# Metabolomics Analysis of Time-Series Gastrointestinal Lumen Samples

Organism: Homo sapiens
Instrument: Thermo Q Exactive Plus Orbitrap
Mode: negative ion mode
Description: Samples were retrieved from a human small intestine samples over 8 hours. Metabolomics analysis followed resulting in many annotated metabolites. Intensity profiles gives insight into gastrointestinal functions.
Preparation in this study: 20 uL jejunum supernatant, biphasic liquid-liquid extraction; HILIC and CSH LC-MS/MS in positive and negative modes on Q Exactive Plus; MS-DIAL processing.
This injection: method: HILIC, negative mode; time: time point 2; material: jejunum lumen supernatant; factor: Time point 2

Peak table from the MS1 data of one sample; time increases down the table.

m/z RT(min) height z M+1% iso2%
102.947 12.88 1.2e5 - - -
136.908 12.88 8.7e4 - - -
164.835 12.89 3.6e5 - - -
132.866 12.89 3.2e5 - - -
75.007 12.89 7.0e4 - - -
116.024 12.90 6.1e4 - - -
96.968 12.90 1.5e5 - - -
132.866 12.90 3.2e5 - - -
75.007 12.90 7.5e4 - - -
96.959 12.92 5.5e4 - - -
92.926 12.92 1.9e5 - - -
126.879 12.92 1.3e5 - - -
128.877 12.93 7.8e4 - - -
146.937 12.93 3.2e5 - - -
116.927 12.93 1.6e5 - - -
94.923 12.93 1.4e5 - - -
102.947 12.93 1.1e5 - - -
119.945 12.93 6.2e4 - - -
89.023 12.93 2.0e5 - - -
94.924 12.93 1.3e5 - - -
78.957 12.95 5.9e4 - - -
65.013 12.95 8.4e4 - - -
61.987 12.96 1.4e5 - - -
102.955 12.96 3.1e5 - - -
92.926 12.96 2.1e5 - - -
87.007 12.96 6.5e4 - - -
132.866 12.97 3.4e5 - - -
75.007 12.97 7.3e4 - - -
78.957 12.97 5.7e4 - - -
65.013 12.97 9.6e4 - - -
61.987 12.98 1.4e5 - - -
140.984 12.98 5.2e4 - - -
248.960 12.98 8.6e4 - - -
146.937 12.99 3.0e5 - - -
102.947 12.99 1.0e5 - - -
102.955 13.00 3.3e5 1 2 -
132.866 13.00 3.3e5 - - -
119.945 13.00 6.9e4 - - -
61.987 13.00 1.5e5 - - -
94.924 13.00 1.5e5 - - -
